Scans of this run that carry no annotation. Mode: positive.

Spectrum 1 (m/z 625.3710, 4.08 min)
Masse 343.171 Int. 51 / Masse 344.179 Int. 151 / Masse 466.242 Int. 51 / Masse 468.257 Int. 361 / Masse 469.261 Int. 125 / Masse 540.015 Int. 117 / Masse 593.343 Int. 251 / Masse 594.347 Int. 101 / Masse 622.039 Int. 999 / Masse 623.042 Int. 242.

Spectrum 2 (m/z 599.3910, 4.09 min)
Masse 89.061 Int. 408 / Masse 133.088 Int. 587 / Masse 144.079 Int. 265 / Masse 177.115 Int. 324 / Masse 344.177 Int. 519 / Masse 345.180 Int. 918 / Masse 346.184 Int. 999 / Masse 347.187 Int. 482 / Masse 471.266 Int. 375 / Masse 596.353 Int. 729.

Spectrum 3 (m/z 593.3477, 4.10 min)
Masse 166.090 Int. 37 / Masse 343.174 Int. 225 / Masse 344.181 Int. 455 / Masse 345.189 Int. 584 / Masse 346.192 Int. 110 / Masse 468.261 Int. 79 / Masse 469.267 Int. 77 / Masse 470.276 Int. 999 / Masse 471.280 Int. 253 / Masse 593.347 Int. 151.

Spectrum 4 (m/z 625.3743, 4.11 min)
Masse 301.162 Int. 58 / Masse 343.174 Int. 52 / Masse 344.181 Int. 172 / Masse 468.260 Int. 421 / Masse 469.264 Int. 149 / Masse 540.019 Int. 120 / Masse 593.347 Int. 313 / Masse 594.349 Int. 134 / Masse 622.044 Int. 999 / Masse 623.046 Int. 270.

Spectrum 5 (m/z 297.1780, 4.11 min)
Masse 83.087 Int. 336 / Masse 124.077 Int. 264 / Masse 126.094 Int. 548 / Masse 152.074 Int. 314 / Masse 166.091 Int. 687 / Masse 180.106 Int. 260 / Masse 211.129 Int. 339 / Masse 212.136 Int. 378 / Masse 213.145 Int. 366 / Masse 285.166 Int. 999.

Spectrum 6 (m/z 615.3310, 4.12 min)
Masse 148.076 Int. 169 / Masse 190.088 Int. 335 / Masse 202.088 Int. 543 / Masse 315.175 Int. 341 / Masse 327.176 Int. 327 / Masse 367.172 Int. 285 / Masse 470.278 Int. 171 / Masse 492.258 Int. 999 / Masse 493.262 Int. 241 / Masse 595.363 Int. 198.

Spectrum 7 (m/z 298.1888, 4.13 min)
Masse 83.089 Int. 490 / Masse 126.095 Int. 474 / Masse 152.076 Int. 251 / Masse 166.092 Int. 999 / Masse 178.091 Int. 303 / Masse 211.131 Int. 224 / Masse 212.138 Int. 227 / Masse 213.145 Int. 307 / Masse 225.146 Int. 270 / Masse 285.169 Int. 817.

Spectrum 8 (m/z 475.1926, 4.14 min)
Masse 151.091 Int. 141 / Masse 169.102 Int. 103 / Masse 284.137 Int. 51 / Masse 299.125 Int. 49 / Masse 312.169 Int. 160 / Masse 316.128 Int. 44 / Masse 344.160 Int. 272 / Masse 345.163 Int. 65 / Masse 447.161 Int. 64 / Masse 475.192 Int. 999.

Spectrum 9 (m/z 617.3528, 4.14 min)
Masse 190.090 Int. 207 / Masse 202.091 Int. 405 / Masse 315.179 Int. 318 / Masse 327.180 Int. 218 / Masse 367.176 Int. 195 / Masse 478.005 Int. 178 / Masse 492.265 Int. 679 / Masse 493.269 Int. 223 / Masse 540.025 Int. 386 / Masse 617.351 Int. 999.

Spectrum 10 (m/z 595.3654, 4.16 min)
Masse 126.094 Int. 29 / Masse 166.091 Int. 57 / Masse 180.106 Int. 29 / Masse 344.183 Int. 33 / Masse 345.191 Int. 687 / Masse 346.194 Int. 155 / Masse 470.278 Int. 999 / Masse 471.281 Int. 309 / Masse 472.284 Int. 47 / Masse 595.364 Int. 626.

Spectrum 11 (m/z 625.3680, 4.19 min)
Masse 344.179 Int. 84 / Masse 468.256 Int. 224 / Masse 469.259 Int. 84 / Masse 477.996 Int. 54 / Masse 540.014 Int. 116 / Masse 558.024 Int. 39 / Masse 593.341 Int. 166 / Masse 594.345 Int. 81 / Masse 622.037 Int. 999 / Masse 623.041 Int. 248.

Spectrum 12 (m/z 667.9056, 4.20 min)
Masse 86.098 Int. 278 / Masse 89.060 Int. 265 / Masse 129.107 Int. 219 / Masse 133.088 Int. 999 / Masse 144.077 Int. 509 / Masse 166.095 Int. 310 / Masse 177.115 Int. 787 / Masse 215.141 Int. 194 / Masse 221.139 Int. 354 / Masse 622.036 Int. 306.

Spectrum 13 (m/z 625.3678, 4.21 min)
Masse 344.178 Int. 103 / Masse 468.257 Int. 221 / Masse 469.260 Int. 73 / Masse 477.996 Int. 43 / Masse 540.013 Int. 124 / Masse 558.026 Int. 45 / Masse 593.341 Int. 138 / Masse 594.343 Int. 53 / Masse 622.037 Int. 999 / Masse 623.040 Int. 255.

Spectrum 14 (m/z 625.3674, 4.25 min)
Masse 393.976 Int. 25 / Masse 455.995 Int. 22 / Masse 476.001 Int. 26 / Masse 477.996 Int. 53 / Masse 540.013 Int. 116 / Masse 541.016 Int. 25 / Masse 558.024 Int. 40 / Masse 622.037 Int. 999 / Masse 623.039 Int. 268.

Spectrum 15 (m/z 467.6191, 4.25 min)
Masse 84.082 Int. 83 / Masse 86.098 Int. 51 / Masse 129.103 Int. 103 / Masse 147.116 Int. 39 / Masse 317.154 Int. 36 / Masse 327.143 Int. 45 / Masse 345.148 Int. 999 / Masse 346.152 Int. 137.

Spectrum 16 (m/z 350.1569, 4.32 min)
Masse 83.086 Int. 61 / Masse 126.092 Int. 106 / Masse 148.077 Int. 127 / Masse 152.054 Int. 553 / Masse 166.088 Int. 999 / Masse 167.090 Int. 91 / Masse 180.050 Int. 954 / Masse 181.052 Int. 90 / Masse 182.049 Int. 59 / Masse 198.060 Int. 266.

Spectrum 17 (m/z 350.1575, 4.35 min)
Masse 83.087 Int. 80 / Masse 126.091 Int. 138 / Masse 148.077 Int. 87 / Masse 152.054 Int. 504 / Masse 153.059 Int. 54 / Masse 154.050 Int. 43 / Masse 166.087 Int. 867 / Masse 180.050 Int. 999 / Masse 181.053 Int. 106 / Masse 198.060 Int. 238.

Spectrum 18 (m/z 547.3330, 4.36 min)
Masse 271.149 Int. 95 / Masse 272.154 Int. 208 / Masse 273.156 Int. 49 / Masse 297.162 Int. 312 / Masse 298.170 Int. 999 / Masse 299.173 Int. 218 / Masse 421.235 Int. 38 / Masse 422.249 Int. 519 / Masse 423.253 Int. 210 / Masse 547.333 Int. 463.

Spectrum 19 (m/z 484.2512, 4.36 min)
Masse 126.094 Int. 38 / Masse 152.071 Int. 44 / Masse 271.146 Int. 94 / Masse 299.143 Int. 45 / Masse 331.169 Int. 358 / Masse 332.172 Int. 82 / Masse 341.151 Int. 35 / Masse 358.155 Int. 56 / Masse 359.163 Int. 999 / Masse 360.168 Int. 198.

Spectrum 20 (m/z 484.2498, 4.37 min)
Masse 152.072 Int. 88 / Masse 180.103 Int. 88 / Masse 271.147 Int. 106 / Masse 299.140 Int. 103 / Masse 331.169 Int. 433 / Masse 332.172 Int. 108 / Masse 358.152 Int. 71 / Masse 359.164 Int. 999 / Masse 360.167 Int. 234 / Masse 377.135 Int. 55.

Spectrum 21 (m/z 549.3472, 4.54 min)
Masse 299.177 Int. 489 / Masse 300.185 Int. 999 / Masse 301.189 Int. 215 / Masse 302.193 Int. 28 / Masse 424.262 Int. 103 / Masse 425.270 Int. 209 / Masse 426.275 Int. 76 / Masse 549.347 Int. 317.

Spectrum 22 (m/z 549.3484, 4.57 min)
Masse 241.171 Int. 25 / Masse 299.177 Int. 544 / Masse 300.184 Int. 999 / Masse 301.190 Int. 205 / Masse 424.262 Int. 141 / Masse 425.270 Int. 243 / Masse 426.274 Int. 72 / Masse 427.271 Int. 33 / Masse 547.341 Int. 32 / Masse 549.344 Int. 443.

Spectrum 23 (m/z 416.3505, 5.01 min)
Masse 159.113 Int. 66 / Masse 161.132 Int. 140 / Masse 230.124 Int. 49 / Masse 255.214 Int. 128 / Masse 273.222 Int. 181 / Masse 398.342 Int. 90 / Masse 399.346 Int. 116 / Masse 416.355 Int. 999.

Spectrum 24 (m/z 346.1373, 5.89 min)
Masse 136.921 Int. 999 / Masse 138.918 Int. 44 / Masse 154.933 Int. 288 / Masse 172.942 Int. 114.

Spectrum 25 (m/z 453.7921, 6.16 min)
Masse 89.060 Int. 999 / Masse 133.086 Int. 960 / Masse 147.081 Int. 848 / Masse 177.112 Int. 451 / Masse 191.107 Int. 531 / Masse 305.156 Int. 758 / Masse 349.184 Int. 458 / Masse 393.210 Int. 594 / Masse 437.237 Int. 520 / Masse 451.231 Int. 567.

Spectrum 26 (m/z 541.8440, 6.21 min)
Masse 89.060 Int. 21 / Masse 90.055 Int. 722 / Masse 91.058 Int. 22 / Masse 95.086 Int. 34 / Masse 109.101 Int. 23 / Masse 133.086 Int. 20 / Masse 183.175 Int. 123 / Masse 272.222 Int. 999 / Masse 273.225 Int. 160.

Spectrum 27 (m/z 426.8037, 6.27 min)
Masse 90.055 Int. 364 / Masse 223.137 Int. 170 / Masse 266.180 Int. 811 / Masse 267.184 Int. 155 / Masse 284.189 Int. 851 / Masse 302.201 Int. 325 / Masse 310.169 Int. 999 / Masse 311.171 Int. 222 / Masse 328.178 Int. 636 / Masse 329.182 Int. 150.

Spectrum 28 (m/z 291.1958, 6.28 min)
Masse 128.004 Int. 117 / Masse 223.137 Int. 315 / Masse 241.146 Int. 234 / Masse 243.162 Int. 95 / Masse 254.215 Int. 84 / Masse 259.156 Int. 93 / Masse 264.165 Int. 122 / Masse 266.180 Int. 999 / Masse 267.183 Int. 103 / Masse 284.188 Int. 616.

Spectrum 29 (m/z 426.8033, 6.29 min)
Masse 90.055 Int. 388 / Masse 241.147 Int. 170 / Masse 266.179 Int. 799 / Masse 267.184 Int. 145 / Masse 284.190 Int. 773 / Masse 302.203 Int. 243 / Masse 310.170 Int. 999 / Masse 311.173 Int. 190 / Masse 328.179 Int. 628 / Masse 329.183 Int. 163.

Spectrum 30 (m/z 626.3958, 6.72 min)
Masse 478.992 Int. 17 / Masse 540.010 Int. 17 / Masse 541.010 Int. 56 / Masse 559.021 Int. 16 / Masse 622.024 Int. 16 / Masse 623.032 Int. 429 / Masse 624.035 Int. 134 / Masse 626.396 Int. 999.

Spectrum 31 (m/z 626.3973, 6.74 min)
Masse 477.002 Int. 35 / Masse 477.985 Int. 23 / Masse 540.005 Int. 34 / Masse 541.009 Int. 108 / Masse 559.016 Int. 46 / Masse 622.033 Int. 31 / Masse 623.031 Int. 999 / Masse 624.033 Int. 273 / Masse 626.395 Int. 588.

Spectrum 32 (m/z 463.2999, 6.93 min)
Masse 80.948 Int. 40 / Masse 121.068 Int. 34 / Masse 165.093 Int. 31 / Masse 186.089 Int. 31 / Masse 337.160 Int. 53 / Masse 415.250 Int. 47 / Masse 419.257 Int. 36 / Masse 463.303 Int. 999.

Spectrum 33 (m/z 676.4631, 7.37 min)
Masse 101.059 Int. 999 / Masse 102.065 Int. 61 / Masse 165.090 Int. 89 / Masse 233.138 Int. 54 / Masse 233.188 Int. 94 / Masse 277.217 Int. 205 / Masse 278.219 Int. 76 / Masse 676.465 Int. 321.

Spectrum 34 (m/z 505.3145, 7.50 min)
Masse 505.313 Int. 999.

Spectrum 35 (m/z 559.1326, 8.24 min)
Masse 223.060 Int. 96 / Masse 224.062 Int. 100 / Masse 225.048 Int. 63 / Masse 281.052 Int. 67 / Masse 283.047 Int. 62 / Masse 355.067 Int. 48 / Masse 356.074 Int. 55 / Masse 357.068 Int. 209 / Masse 358.066 Int. 66 / Masse 559.131 Int. 999.

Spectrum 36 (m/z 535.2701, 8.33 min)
Masse 282.280 Int. 38 / Masse 299.058 Int. 30 / Masse 355.066 Int. 38 / Masse 434.250 Int. 45 / Masse 435.256 Int. 54 / Masse 461.237 Int. 31 / Masse 507.240 Int. 31 / Masse 507.280 Int. 95 / Masse 508.286 Int. 40 / Masse 535.270 Int. 999.

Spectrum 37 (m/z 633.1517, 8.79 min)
Masse 223.063 Int. 107 / Masse 225.060 Int. 74 / Masse 268.997 Int. 92 / Masse 281.050 Int. 78 / Masse 283.048 Int. 68 / Masse 355.070 Int. 168 / Masse 356.070 Int. 150 / Masse 357.069 Int. 280 / Masse 358.069 Int. 97 / Masse 633.150 Int. 999.

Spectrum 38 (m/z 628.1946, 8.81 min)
Masse 223.064 Int. 570 / Masse 266.999 Int. 277 / Masse 281.052 Int. 403 / Masse 285.010 Int. 308 / Masse 299.063 Int. 270 / Masse 341.019 Int. 194 / Masse 355.070 Int. 999 / Masse 356.072 Int. 367 / Masse 357.068 Int. 243 / Masse 371.101 Int. 188.

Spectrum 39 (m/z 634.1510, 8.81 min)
Masse 225.062 Int. 51 / Masse 226.060 Int. 72 / Masse 268.996 Int. 61 / Masse 283.052 Int. 60 / Masse 287.007 Int. 77 / Masse 355.068 Int. 88 / Masse 356.070 Int. 74 / Masse 357.071 Int. 154 / Masse 358.069 Int. 121 / Masse 634.153 Int. 999.

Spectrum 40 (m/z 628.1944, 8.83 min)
Masse 207.033 Int. 195 / Masse 223.064 Int. 595 / Masse 266.999 Int. 285 / Masse 281.051 Int. 366 / Masse 285.011 Int. 286 / Masse 299.062 Int. 254 / Masse 355.070 Int. 999 / Masse 356.070 Int. 306 / Masse 371.100 Int. 238 / Masse 625.393 Int. 310.

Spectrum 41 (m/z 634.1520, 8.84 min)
Masse 223.063 Int. 65 / Masse 225.065 Int. 81 / Masse 242.848 Int. 66 / Masse 268.999 Int. 56 / Masse 342.008 Int. 54 / Masse 356.069 Int. 64 / Masse 357.074 Int. 125 / Masse 358.068 Int. 189 / Masse 374.100 Int. 59 / Masse 634.149 Int. 999.

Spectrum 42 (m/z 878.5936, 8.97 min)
Masse 117.091 Int. 11 / Masse 133.085 Int. 13 / Masse 243.121 Int. 9 / Masse 254.215 Int. 36 / Masse 255.213 Int. 32 / Masse 298.231 Int. 9 / Masse 299.241 Int. 13 / Masse 714.476 Int. 10 / Masse 878.598 Int. 999.

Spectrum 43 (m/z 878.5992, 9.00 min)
Masse 124.085 Int. 28 / Masse 242.849 Int. 28 / Masse 254.211 Int. 27 / Masse 878.596 Int. 999.

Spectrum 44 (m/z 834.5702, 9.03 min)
Masse 254.213 Int. 24 / Masse 255.219 Int. 21 / Masse 834.572 Int. 999.

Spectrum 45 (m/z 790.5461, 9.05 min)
Masse 184.073 Int. 17 / Masse 254.211 Int. 10 / Masse 255.213 Int. 10 / Masse 770.567 Int. 14 / Masse 790.545 Int. 999.

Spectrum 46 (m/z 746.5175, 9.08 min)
Masse 254.210 Int. 9 / Masse 255.223 Int. 8 / Masse 342.780 Int. 10 / Masse 726.543 Int. 10 / Masse 746.517 Int. 999.

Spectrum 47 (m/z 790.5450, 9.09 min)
Masse 117.091 Int. 52 / Masse 133.085 Int. 38 / Masse 184.073 Int. 53 / Masse 242.845 Int. 37 / Masse 309.300 Int. 38 / Masse 790.543 Int. 999.

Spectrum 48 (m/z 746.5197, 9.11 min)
Masse 140.070 Int. 10 / Masse 466.299 Int. 13 / Masse 493.322 Int. 10 / Masse 746.519 Int. 999.

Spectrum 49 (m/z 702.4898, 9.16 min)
Masse 184.077 Int. 22 / Masse 184.890 Int. 23 / Masse 702.491 Int. 999.

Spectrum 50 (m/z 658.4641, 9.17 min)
Masse 132.987 Int. 12 / Masse 167.056 Int. 13 / Masse 658.466 Int. 999.

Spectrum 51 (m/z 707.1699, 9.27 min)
Masse 149.043 Int. 29 / Masse 223.065 Int. 58 / Masse 283.051 Int. 36 / Masse 299.073 Int. 29 / Masse 342.018 Int. 28 / Masse 355.071 Int. 69 / Masse 356.065 Int. 38 / Masse 357.068 Int. 64 / Masse 373.096 Int. 44 / Masse 707.168 Int. 999.

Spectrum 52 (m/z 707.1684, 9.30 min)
Masse 223.064 Int. 52 / Masse 224.062 Int. 53 / Masse 225.057 Int. 46 / Masse 266.997 Int. 39 / Masse 300.065 Int. 46 / Masse 343.016 Int. 29 / Masse 355.071 Int. 91 / Masse 356.070 Int. 54 / Masse 357.067 Int. 123 / Masse 707.169 Int. 999.

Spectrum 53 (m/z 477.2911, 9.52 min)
Masse 147.118 Int. 154 / Masse 184.888 Int. 178 / Masse 253.042 Int. 999 / Masse 254.044 Int. 135 / Masse 307.111 Int. 67 / Masse 309.105 Int. 821 / Masse 310.111 Int. 165 / Masse 365.167 Int. 300 / Masse 366.170 Int. 47 / Masse 475.333 Int. 45.

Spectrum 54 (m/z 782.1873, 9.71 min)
Masse 287.007 Int. 30 / Masse 299.061 Int. 25 / Masse 355.071 Int. 57 / Masse 356.072 Int. 48 / Masse 357.074 Int. 50 / Masse 359.066 Int. 30 / Masse 372.102 Int. 30 / Masse 373.104 Int. 28 / Masse 374.100 Int. 28 / Masse 782.189 Int. 999.

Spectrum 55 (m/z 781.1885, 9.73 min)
Masse 223.065 Int. 55 / Masse 281.051 Int. 76 / Masse 299.065 Int. 77 / Masse 341.018 Int. 66 / Masse 355.069 Int. 110 / Masse 356.070 Int. 102 / Masse 357.067 Int. 140 / Masse 358.074 Int. 66 / Masse 373.099 Int. 54 / Masse 781.186 Int. 999.

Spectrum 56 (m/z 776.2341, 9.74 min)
Masse 223.062 Int. 264 / Masse 267.001 Int. 194 / Masse 281.052 Int. 361 / Masse 299.062 Int. 174 / Masse 355.069 Int. 999 / Masse 356.068 Int. 240 / Masse 357.067 Int. 215 / Masse 371.102 Int. 368 / Masse 429.089 Int. 208 / Masse 430.090 Int. 167.

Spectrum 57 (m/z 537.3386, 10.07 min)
Masse 184.890 Int. 50 / Masse 281.290 Int. 66 / Masse 282.280 Int. 263 / Masse 283.282 Int. 41 / Masse 299.306 Int. 84 / Masse 453.785 Int. 44 / Masse 471.348 Int. 51 / Masse 497.281 Int. 36 / Masse 535.275 Int. 36 / Masse 537.339 Int. 999.

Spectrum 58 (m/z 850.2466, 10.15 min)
Masse 223.062 Int. 273 / Masse 281.051 Int. 197 / Masse 299.063 Int. 129 / Masse 341.020 Int. 255 / Masse 355.070 Int. 999 / Masse 356.070 Int. 291 / Masse 357.069 Int. 208 / Masse 359.029 Int. 160 / Masse 371.100 Int. 406 / Masse 429.088 Int. 250.

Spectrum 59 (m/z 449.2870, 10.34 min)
Masse 158.966 Int. 42 / Masse 184.889 Int. 103 / Masse 216.922 Int. 46 / Masse 447.285 Int. 43 / Masse 449.288 Int. 999.

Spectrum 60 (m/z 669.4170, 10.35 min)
Masse 80.949 Int. 52 / Masse 158.965 Int. 45 / Masse 216.922 Int. 84 / Masse 226.950 Int. 132 / Masse 284.814 Int. 60 / Masse 342.770 Int. 47 / Masse 612.463 Int. 57 / Masse 666.620 Int. 41 / Masse 669.418 Int. 999.

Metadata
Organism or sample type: Homo sapiens
Acquired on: maXis
Study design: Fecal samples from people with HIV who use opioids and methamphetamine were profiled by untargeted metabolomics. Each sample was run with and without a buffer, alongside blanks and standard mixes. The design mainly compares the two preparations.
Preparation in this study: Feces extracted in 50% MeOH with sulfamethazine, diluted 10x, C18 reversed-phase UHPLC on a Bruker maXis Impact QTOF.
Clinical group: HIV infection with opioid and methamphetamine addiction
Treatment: with buffer
Method: C18 RP-UHPLC, Bruker maXis Impact
Material: feces
Extract: 50% methanol
Project: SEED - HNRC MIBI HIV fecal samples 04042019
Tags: CMI, SEED, HIV, fecal, Human
Accession: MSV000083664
